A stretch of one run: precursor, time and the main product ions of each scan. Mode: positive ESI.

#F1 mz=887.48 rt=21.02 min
mz	531.1189	590.4417	591.0891	608.1910	609.1821	869.1196
RA	4	4	100	6	38	44

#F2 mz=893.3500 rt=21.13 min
mz	539.2023	582.6848	614.1138	614.9688
RA	100	3	17	53

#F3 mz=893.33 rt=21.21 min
mz	539.1737	582.9235	614.1241	614.9790
RA	100	3	18	64

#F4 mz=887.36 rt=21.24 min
mz	531.2498	591.0609	609.0969	869.0402
RA	7	100	32	47

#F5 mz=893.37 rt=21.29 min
mz	539.1621	614.0557	614.9609
RA	100	14	60

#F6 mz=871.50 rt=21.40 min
mz	533.1971	534.1937	592.1963	593.1544	594.2401
RA	32	4	12	100	9

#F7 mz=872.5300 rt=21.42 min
mz	533.1852	534.2242	592.2439	593.1489	594.1733
RA	18	10	9	100	36

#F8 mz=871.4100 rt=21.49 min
mz	533.1863	592.1731	593.1383	594.1206
RA	28	12	100	4

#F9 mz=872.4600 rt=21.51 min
mz	533.2091	534.2017	592.1484	593.1323	594.1702
RA	24	8	7	100	28

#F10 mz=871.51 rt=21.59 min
mz	533.1682	534.2222	592.2061	593.1411	594.1576
RA	29	4	14	100	9

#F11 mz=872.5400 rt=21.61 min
mz	533.2271	534.2505	592.2366	593.2036	594.2024
RA	20	8	7	100	33

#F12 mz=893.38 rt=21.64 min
mz	539.1677	582.7175	613.9669	614.9796
RA	100	3	10	50

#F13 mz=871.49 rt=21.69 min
mz	533.1942	592.1545	593.1538	594.2830
RA	26	11	100	5

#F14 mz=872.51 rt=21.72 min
mz	533.2036	534.2249	592.2031	593.1311	594.1655
RA	22	8	7	100	32

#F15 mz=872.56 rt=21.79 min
mz	533.2183	534.2413	592.2576	593.1676	594.1968
RA	17	6	7	100	31

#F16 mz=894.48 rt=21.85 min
mz	539.1998	540.1875	614.2703	615.0145	616.0525
RA	69	26	14	100	22

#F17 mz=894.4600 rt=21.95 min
mz	538.5249	539.2350	540.2045	583.1053	613.8486	614.9170	616.0381	876.2749
RA	4	100	30	4	14	98	22	3

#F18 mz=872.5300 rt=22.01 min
mz	533.2141	534.2378	592.1501	593.1786	594.1768
RA	15	7	8	100	37

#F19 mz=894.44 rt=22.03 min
mz	539.1865	540.2002	582.7411	614.0330	614.9402	615.9595
RA	88	27	5	12	100	12

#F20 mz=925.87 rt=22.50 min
mz	321.3099	325.2011	339.2194	354.7535	355.9573	365.3807	370.4023	371.1985	381.4188	415.8939	428.8007	429.7291	518.6331	572.0269	593.2622	597.9417	606.7446	784.1313	799.4701	800.2906	821.1262	822.3197	867.5939	889.5424	924.2369
RA	9	10	7	40	13	11	5	14	19	12	26	47	6	12	4	9	6	18	24	6	45	3	3	43	100

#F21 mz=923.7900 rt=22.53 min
mz	556.6997	569.0034	613.2241	644.8981	646.0540
RA	13	22	6	100	42

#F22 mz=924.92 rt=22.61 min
mz	281.0900	325.2460	343.2197	354.9365	358.1525	379.8920	428.7200	429.7559	614.9885	627.6990	629.2756	631.0369	645.8960	646.8376	669.0588	799.4028	821.4491	872.0879	888.2672	888.9611
RA	15	18	15	33	28	31	32	31	30	22	44	34	38	49	13	41	100	21	63	59

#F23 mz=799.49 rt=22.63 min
mz	519.1268	520.0114	521.0969	591.2050	678.1421
RA	100	13	43	11	27

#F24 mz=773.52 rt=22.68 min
mz	313.0472	497.1867	498.2426	517.1091
RA	4	100	7	19

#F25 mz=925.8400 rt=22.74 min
mz	280.9615	326.0177	355.0286	369.2256	380.3730	428.1015	429.7567	445.8083	477.2504	533.6168	578.5236	592.2732	613.8008	647.0535	663.4250	727.9119	799.2898	800.3906	821.3546	865.4958	866.2476	866.9185	868.4733	889.2722	890.5488	907.3954	924.2181
RA	16	26	84	36	54	19	100	58	22	13	40	12	17	26	10	25	52	45	74	30	16	24	12	51	26	40	26

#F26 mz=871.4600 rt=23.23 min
mz	533.1600	534.2629	592.0244	593.1294	594.1769
RA	37	5	12	100	14

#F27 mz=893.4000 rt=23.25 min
mz	537.7942	539.1816	540.3091	569.9850	613.9543	615.0142	615.8918	786.1976
RA	3	100	3	4	19	65	12	3

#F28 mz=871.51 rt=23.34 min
mz	533.1816	534.1786	592.2349	593.1528	594.1857
RA	32	5	14	100	15

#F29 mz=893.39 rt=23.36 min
mz	539.1455	540.1381	614.2195	614.9178	615.9375
RA	100	17	14	50	12

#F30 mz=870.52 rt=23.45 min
mz	519.1603	520.1030	533.1877	534.2170	548.0146	592.1283	593.1403	594.2114
RA	4	4	27	3	3	15	100	21

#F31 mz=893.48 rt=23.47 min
mz	539.1497	540.2363	541.3274	582.9854	614.2214	615.0354	616.0366	876.0432
RA	100	14	3	3	20	38	20	3

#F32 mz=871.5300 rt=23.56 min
mz	533.1396	534.1486	592.1844	593.1284	594.1528	595.1619
RA	35	8	11	100	32	3

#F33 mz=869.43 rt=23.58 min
mz	533.1411	534.1609	591.3289	592.1514	593.1238	594.2155
RA	26	7	7	11	100	14

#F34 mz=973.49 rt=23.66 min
mz	405.8235	429.1121	514.6885	518.1555	519.0920	560.0796	574.9624	678.1448	679.5527	783.2190	815.1550	816.1884	817.2349	860.1365	861.1826	867.2119	881.2886	882.2263	894.0134
RA	4	4	3	3	3	21	10	6	3	3	11	35	34	31	16	8	100	48	7

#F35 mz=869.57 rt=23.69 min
mz	533.1824	534.2067	548.8474	591.1555	592.0819	593.1375	594.1088
RA	32	15	4	3	12	100	28

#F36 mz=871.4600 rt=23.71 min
mz	533.1897	534.2004	535.1237	592.2102	593.1687	594.2087
RA	36	20	3	15	100	41

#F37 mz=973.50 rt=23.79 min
mz	378.9807	417.8981	515.0608	518.0571	559.9548	561.9050	574.8845	586.1921	587.2795	611.0750	677.3645	695.1763	718.3463	769.7837	800.5430	816.3145	817.1949	823.0970	824.3442	843.2356	853.3009	860.1691	861.1483	867.9559	881.2805	882.3337	891.6427	893.2261
RA	11	8	9	11	20	4	21	9	4	10	4	5	5	4	4	27	12	7	3	4	6	42	37	8	100	40	13	4

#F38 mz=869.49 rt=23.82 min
mz	519.9482	533.1704	534.1604	591.0297	592.1154	593.1554	594.1860
RA	3	32	12	8	8	100	13

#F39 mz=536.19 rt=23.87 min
mz	262.3285	272.9304	330.3802	399.2824	413.6598	429.1310	444.0433	449.9640	494.1243	500.8746	517.3328
RA	4	12	15	12	8	7	100	22	7	11	7

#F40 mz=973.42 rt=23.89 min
mz	316.7903	335.2571	559.9562	575.1838	612.2666	660.9756	707.0889	746.3979	814.9077	816.2128	817.1759	860.3577	861.3176	867.5123	881.3192	881.9308	882.6647	894.2186	894.9954	928.6117	945.1628
RA	7	5	29	9	6	11	4	5	9	42	36	21	24	4	100	9	10	7	3	3	6

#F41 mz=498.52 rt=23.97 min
mz	226.6660	362.4280	430.5359
RA	36	100	90

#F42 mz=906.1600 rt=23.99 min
mz	362.4484	430.3305	498.2711	566.3547	626.3845	634.3817	702.3491	770.3252	838.3099
RA	16	16	29	46	9	89	100	63	21

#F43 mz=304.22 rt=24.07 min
mz	91.1198	212.0829
RA	9	100

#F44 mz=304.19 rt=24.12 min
mz	91.0162	212.1072
RA	21	100

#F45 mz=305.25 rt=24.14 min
mz	91.0436	212.1176	213.1328
RA	26	100	11

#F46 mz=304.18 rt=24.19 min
mz	91.0554	212.1148
RA	19	100

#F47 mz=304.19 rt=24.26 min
mz	91.0697	91.9108	212.0709	213.1543	299.8304
RA	18	4	100	4	3

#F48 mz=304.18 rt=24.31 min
mz	212.0687
RA	100

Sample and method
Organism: Microcystis aeruginosa
Acquired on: LCQ Classic
Study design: Metabolic profiles of Microcystis aeruginosa strains that produce or do not produce microcystin were compared. Runs are labelled MT, NT and WT with three replicates each, measured in duplicate injections.
Title: Microcystis aeruginosa
